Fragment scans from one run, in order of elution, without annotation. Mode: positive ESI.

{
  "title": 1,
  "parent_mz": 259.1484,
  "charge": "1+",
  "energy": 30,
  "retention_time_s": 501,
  "ions": {"55.2030": 0.17, "65.3508": 0.15, "90.4636": 0.20, "126.2425": 0.16, "197.1134": 0.18, "197.4071": 1.00, "210.9912": 0.21}
}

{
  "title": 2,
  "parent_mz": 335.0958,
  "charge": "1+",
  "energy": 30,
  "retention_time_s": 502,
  "ions": {"203.0532": 0.04, "335.0958": 1.00}
}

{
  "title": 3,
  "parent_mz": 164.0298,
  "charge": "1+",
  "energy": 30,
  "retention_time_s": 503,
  "ions": {"62.9821": 0.52, "120.0036": 1.00, "164.0298": 0.66}
}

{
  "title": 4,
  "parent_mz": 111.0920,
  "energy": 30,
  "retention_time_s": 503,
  "ions": {"70.0654": 0.21, "111.0920": 1.00}
}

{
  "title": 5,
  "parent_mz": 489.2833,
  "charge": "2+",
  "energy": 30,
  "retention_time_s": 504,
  "ions": {"70.0653": 0.44, "84.0812": 0.13, "110.0716": 0.91, "129.1029": 0.13, "130.0651": 0.13, "147.1133": 0.12, "178.1342": 0.12, "223.1561": 0.52, "226.1556": 0.10, "244.1665": 0.35, "251.1510": 0.36, "284.1403": 0.11, "331.1984": 0.13, "346.2254": 0.34, "364.2354": 0.12, "489.2834": 1.00, "614.3340": 0.14, "727.4175": 0.25}
}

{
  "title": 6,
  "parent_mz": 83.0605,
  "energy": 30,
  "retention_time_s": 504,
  "ions": {"56.0499": 0.04, "83.0606": 1.00}
}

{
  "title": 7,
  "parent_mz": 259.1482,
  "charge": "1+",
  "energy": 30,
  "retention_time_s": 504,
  "ions": {"53.3339": 0.63, "175.2135": 0.68, "201.1865": 1.00, "252.4110": 0.74, "256.9763": 0.75}
}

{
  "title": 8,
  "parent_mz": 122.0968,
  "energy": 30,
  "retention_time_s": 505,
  "ions": {"79.0545": 0.02, "122.0968": 1.00}
}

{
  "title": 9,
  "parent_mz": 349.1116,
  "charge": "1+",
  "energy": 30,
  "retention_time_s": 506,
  "ions": {"349.1116": 1.00, "349.2110": 0.01}
}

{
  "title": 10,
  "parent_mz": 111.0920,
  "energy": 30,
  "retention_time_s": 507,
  "ions": {"70.0654": 0.22, "111.0920": 1.00}
}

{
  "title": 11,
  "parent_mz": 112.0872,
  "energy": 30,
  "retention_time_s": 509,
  "ions": {"70.0652": 0.06, "71.0687": 0.10, "83.0605": 0.06, "95.0606": 1.00, "112.0872": 0.32}
}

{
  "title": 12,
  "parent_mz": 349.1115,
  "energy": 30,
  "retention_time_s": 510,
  "ions": {"87.2795": 0.01, "158.0922": 0.01, "349.1116": 1.00}
}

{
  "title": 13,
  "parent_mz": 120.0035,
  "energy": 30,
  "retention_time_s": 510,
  "ions": {"56.0499": 0.33, "74.0603": 1.00, "102.0552": 0.18, "120.0034": 0.32}
}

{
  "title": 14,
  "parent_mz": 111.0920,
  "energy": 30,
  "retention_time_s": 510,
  "ions": {"70.0654": 0.22, "111.0920": 1.00}
}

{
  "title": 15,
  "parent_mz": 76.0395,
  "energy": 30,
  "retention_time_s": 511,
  "ions": {"76.0395": 1.00, "76.1033": 0.65}
}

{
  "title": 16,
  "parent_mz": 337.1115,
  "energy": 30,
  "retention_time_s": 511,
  "ions": {"175.0577": 0.02, "337.1114": 1.00}
}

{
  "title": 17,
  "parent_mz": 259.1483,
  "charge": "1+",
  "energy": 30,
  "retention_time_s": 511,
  "ions": {"57.4146": 0.54, "72.5393": 0.65, "85.6004": 0.61, "85.6141": 0.60, "93.3491": 0.62, "201.1146": 0.73, "201.1905": 1.00, "204.7792": 0.71, "216.3393": 0.62}
}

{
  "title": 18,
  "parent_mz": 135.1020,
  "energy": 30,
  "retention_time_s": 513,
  "ions": {"129.7889": 1.00}
}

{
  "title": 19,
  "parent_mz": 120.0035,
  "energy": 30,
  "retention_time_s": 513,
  "ions": {"56.0497": 0.61, "74.0602": 1.00, "120.0032": 0.60}
}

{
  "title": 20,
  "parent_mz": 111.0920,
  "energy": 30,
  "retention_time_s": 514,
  "ions": {"70.0654": 0.21, "111.0920": 1.00}
}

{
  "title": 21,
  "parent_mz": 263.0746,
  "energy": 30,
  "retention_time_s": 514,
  "ions": {"69.1018": 0.01, "158.8800": 0.01, "204.0013": 0.01, "263.0746": 1.00}
}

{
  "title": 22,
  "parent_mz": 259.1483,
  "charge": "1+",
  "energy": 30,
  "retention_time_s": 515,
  "ions": {"65.0842": 0.42, "156.8038": 0.50, "156.8186": 0.63, "191.0407": 1.00}
}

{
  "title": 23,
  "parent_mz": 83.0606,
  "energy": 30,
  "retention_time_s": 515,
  "ions": {"56.0499": 0.02, "83.0606": 1.00}
}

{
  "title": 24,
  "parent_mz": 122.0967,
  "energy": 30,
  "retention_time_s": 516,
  "ions": {"79.0547": 0.01, "122.0967": 1.00}
}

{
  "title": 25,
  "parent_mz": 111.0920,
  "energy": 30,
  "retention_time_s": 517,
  "ions": {"70.0654": 0.22, "111.0919": 1.00}
}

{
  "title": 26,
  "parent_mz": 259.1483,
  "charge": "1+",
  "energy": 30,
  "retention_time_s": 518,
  "ions": {"74.4773": 0.82, "219.5787": 1.00}
}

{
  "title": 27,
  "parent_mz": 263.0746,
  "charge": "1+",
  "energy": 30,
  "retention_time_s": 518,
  "ions": {"66.9401": 0.02, "181.0976": 0.03, "199.1085": 0.04, "263.0748": 1.00}
}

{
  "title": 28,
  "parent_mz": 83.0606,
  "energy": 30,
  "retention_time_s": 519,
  "ions": {"56.0499": 0.02, "83.0606": 1.00}
}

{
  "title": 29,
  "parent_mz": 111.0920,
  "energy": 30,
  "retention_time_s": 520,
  "ions": {"70.0654": 0.22, "111.0920": 1.00}
}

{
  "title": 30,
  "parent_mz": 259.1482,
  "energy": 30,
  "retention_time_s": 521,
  "ions": {"86.0966": 0.04, "87.0999": 0.06, "104.1073": 0.66, "105.1107": 1.00, "125.0002": 0.13, "126.0034": 0.04, "184.0738": 0.06, "185.0775": 0.09}
}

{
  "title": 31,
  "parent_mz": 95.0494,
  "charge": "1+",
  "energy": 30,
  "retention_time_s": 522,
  "ions": {"53.0391": 0.09, "95.0493": 1.00}
}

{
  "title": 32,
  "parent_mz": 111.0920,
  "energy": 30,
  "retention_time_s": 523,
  "ions": {"70.0653": 0.22, "111.0920": 1.00}
}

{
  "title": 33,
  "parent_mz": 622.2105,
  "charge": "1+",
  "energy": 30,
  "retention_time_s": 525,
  "ions": {"86.0966": 0.05, "104.1073": 0.27, "221.0193": 0.46, "280.0930": 1.00}
}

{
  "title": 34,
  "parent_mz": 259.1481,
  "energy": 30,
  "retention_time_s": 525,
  "ions": {"60.0812": 0.02, "86.0968": 0.03, "87.0999": 0.06, "104.1073": 0.65, "105.1107": 1.00, "125.0002": 0.12, "126.0038": 0.03, "184.0739": 0.05, "185.0775": 0.08}
}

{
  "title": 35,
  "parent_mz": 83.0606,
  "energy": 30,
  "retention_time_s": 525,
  "ions": {"56.0499": 0.02, "83.0606": 1.00}
}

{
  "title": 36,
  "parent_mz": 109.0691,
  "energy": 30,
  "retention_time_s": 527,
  "ions": {"63.0636": 1.00, "91.0584": 0.15, "109.0693": 0.05}
}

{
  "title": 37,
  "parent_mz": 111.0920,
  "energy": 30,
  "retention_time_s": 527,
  "ions": {"70.0654": 0.23, "111.0920": 1.00}
}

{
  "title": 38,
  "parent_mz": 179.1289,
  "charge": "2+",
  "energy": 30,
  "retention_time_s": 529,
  "ions": {"70.0654": 1.00, "71.0687": 0.03, "84.0810": 0.15, "86.0966": 0.17, "129.1027": 0.13, "130.0866": 0.19, "147.1133": 0.31, "179.1286": 0.04, "183.1495": 0.04, "260.1971": 0.06}
}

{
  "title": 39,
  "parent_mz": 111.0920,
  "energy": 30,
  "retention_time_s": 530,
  "ions": {"70.0653": 0.22, "111.0920": 1.00}
}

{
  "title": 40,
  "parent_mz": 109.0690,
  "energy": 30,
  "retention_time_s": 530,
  "ions": {"63.0635": 1.00, "91.0584": 0.14, "109.0689": 0.04}
}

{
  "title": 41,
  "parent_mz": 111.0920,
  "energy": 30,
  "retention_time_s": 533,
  "ions": {"70.0654": 0.22, "111.0920": 1.00}
}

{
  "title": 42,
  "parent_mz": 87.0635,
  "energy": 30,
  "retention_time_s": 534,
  "ions": {"59.0687": 0.50, "70.0291": 0.06, "70.0652": 0.08, "87.0635": 1.00}
}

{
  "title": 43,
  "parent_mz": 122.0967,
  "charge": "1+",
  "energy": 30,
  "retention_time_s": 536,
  "ions": {"79.0544": 0.01, "122.0968": 1.00}
}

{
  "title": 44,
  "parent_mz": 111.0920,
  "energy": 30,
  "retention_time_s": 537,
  "ions": {"70.0654": 0.22, "111.0920": 1.00}
}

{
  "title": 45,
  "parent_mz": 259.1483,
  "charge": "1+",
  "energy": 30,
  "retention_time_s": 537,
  "ions": {"79.4346": 0.10, "81.7413": 0.10, "92.2361": 0.11, "104.1074": 0.69, "105.1106": 1.00, "116.4749": 0.12, "197.5884": 0.49}
}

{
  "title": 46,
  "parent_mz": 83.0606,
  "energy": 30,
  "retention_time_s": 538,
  "ions": {"56.0500": 0.02, "83.0606": 1.00}
}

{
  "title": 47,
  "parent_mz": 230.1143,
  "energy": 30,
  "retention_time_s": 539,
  "ions": {"70.0653": 1.00, "133.0612": 0.09, "213.0875": 0.12, "230.1143": 0.32}
}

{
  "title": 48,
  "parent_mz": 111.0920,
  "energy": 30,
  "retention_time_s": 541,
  "ions": {"70.0654": 0.20, "111.0920": 1.00}
}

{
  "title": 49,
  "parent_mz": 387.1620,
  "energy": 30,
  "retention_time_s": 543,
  "ions": {"65.8821": 0.26, "70.0654": 1.00, "86.0965": 0.64, "157.0954": 0.34, "193.1788": 0.32, "203.8669": 0.34, "290.1342": 0.46}
}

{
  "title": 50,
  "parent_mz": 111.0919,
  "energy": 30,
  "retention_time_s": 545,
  "ions": {"70.0653": 0.20, "111.0919": 1.00}
}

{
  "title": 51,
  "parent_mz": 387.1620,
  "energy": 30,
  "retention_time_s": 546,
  "ions": {"70.0654": 0.51, "196.9876": 1.00, "197.0266": 0.33, "380.2362": 0.39}
}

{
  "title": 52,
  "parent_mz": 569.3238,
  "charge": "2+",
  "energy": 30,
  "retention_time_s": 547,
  "ions": {"86.0967": 0.21, "87.0556": 0.21, "184.0721": 0.26, "201.0992": 0.11, "212.0674": 0.33, "227.6558": 0.11, "229.0939": 1.00, "255.1459": 0.19, "272.1724": 0.30, "311.1363": 0.13, "328.1623": 0.67, "454.3033": 0.11, "583.3581": 0.53, "697.4008": 0.59, "698.4025": 0.13, "810.4860": 0.87, "811.4877": 0.24, "909.5577": 0.23}
}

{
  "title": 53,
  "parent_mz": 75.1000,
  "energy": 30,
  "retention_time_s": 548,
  "ions": {"75.0999": 1.00}
}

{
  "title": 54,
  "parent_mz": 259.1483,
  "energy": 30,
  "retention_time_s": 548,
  "ions": {"66.0449": 0.49, "97.0290": 0.61, "104.1071": 0.88, "105.1110": 1.00, "201.1915": 0.64, "239.2471": 0.54, "244.1156": 0.54}
}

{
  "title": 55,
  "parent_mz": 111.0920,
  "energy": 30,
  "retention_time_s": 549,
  "ions": {"70.0654": 0.22, "111.0920": 1.00}
}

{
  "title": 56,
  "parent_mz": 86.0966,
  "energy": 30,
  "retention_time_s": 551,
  "ions": {"69.0701": 0.07, "86.0966": 1.00}
}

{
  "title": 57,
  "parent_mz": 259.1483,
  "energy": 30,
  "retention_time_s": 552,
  "ions": {"104.1069": 0.80, "176.2096": 0.80, "228.9128": 0.78, "251.2344": 1.00}
}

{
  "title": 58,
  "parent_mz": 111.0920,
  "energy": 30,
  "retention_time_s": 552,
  "ions": {"70.0653": 0.22, "111.0920": 1.00}
}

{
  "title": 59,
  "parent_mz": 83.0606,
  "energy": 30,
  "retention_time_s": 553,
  "ions": {"56.0497": 0.02, "83.0606": 1.00}
}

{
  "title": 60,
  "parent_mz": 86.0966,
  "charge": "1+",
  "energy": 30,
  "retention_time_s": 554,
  "ions": {"69.0701": 0.07, "86.0966": 1.00}
}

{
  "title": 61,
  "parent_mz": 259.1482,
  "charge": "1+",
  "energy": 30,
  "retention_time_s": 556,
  "ions": {"50.3298": 0.85, "60.7348": 0.73, "85.4166": 0.78, "111.2298": 0.83, "162.6336": 0.93, "202.5382": 1.00, "227.2195": 0.85}
}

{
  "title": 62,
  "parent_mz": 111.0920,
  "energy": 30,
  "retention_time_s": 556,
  "ions": {"70.0654": 0.22, "111.0920": 1.00}
}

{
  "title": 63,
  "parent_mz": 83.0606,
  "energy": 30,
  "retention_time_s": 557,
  "ions": {"56.0499": 0.02, "83.0606": 1.00}
}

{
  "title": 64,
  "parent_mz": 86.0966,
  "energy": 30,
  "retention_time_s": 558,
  "ions": {"69.0702": 0.08, "86.0967": 1.00}
}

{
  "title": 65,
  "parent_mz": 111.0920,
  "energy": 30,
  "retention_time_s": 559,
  "ions": {"70.0654": 0.22, "111.0920": 1.00}
}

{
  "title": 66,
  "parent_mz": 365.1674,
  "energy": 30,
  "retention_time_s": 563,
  "ions": {"203.0531": 0.54, "305.0854": 1.00, "347.0966": 0.44}
}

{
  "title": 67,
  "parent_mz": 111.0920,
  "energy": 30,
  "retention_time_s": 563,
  "ions": {"70.0654": 0.22, "111.0920": 1.00}
}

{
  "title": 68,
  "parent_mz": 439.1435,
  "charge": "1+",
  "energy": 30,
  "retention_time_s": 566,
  "ions": {"277.0905": 0.07, "439.1434": 1.00}
}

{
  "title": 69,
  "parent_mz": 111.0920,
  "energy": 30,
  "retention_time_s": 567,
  "ions": {"70.0654": 0.22, "111.0920": 1.00}
}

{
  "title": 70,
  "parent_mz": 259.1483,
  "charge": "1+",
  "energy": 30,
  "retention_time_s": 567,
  "ions": {"63.0893": 0.20, "81.0705": 0.18, "84.0445": 1.00, "130.0501": 0.33}
}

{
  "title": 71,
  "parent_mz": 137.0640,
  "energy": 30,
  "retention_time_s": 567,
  "ions": {"75.0302": 0.97, "76.0363": 0.24, "91.0585": 1.00, "119.0530": 0.11, "137.0632": 0.06}
}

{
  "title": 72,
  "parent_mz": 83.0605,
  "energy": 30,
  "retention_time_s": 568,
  "ions": {"56.0499": 0.03, "83.0606": 1.00}
}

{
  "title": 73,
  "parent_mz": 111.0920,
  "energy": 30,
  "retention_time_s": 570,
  "ions": {"70.0654": 0.24, "111.0920": 1.00}
}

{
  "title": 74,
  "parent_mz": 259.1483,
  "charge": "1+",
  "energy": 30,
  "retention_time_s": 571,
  "ions": {"82.2967": 0.64, "84.0443": 1.00, "91.3745": 0.65, "169.4934": 0.65, "198.9685": 0.78, "209.7305": 0.78}
}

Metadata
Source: Homo sapiens
Instrument: Thermo Q Exactive Plus Orbitrap
Time: time point 18
Method: HILIC, positive mode
Material: jejunum lumen supernatant
Sample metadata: factor: Time point 18
Study: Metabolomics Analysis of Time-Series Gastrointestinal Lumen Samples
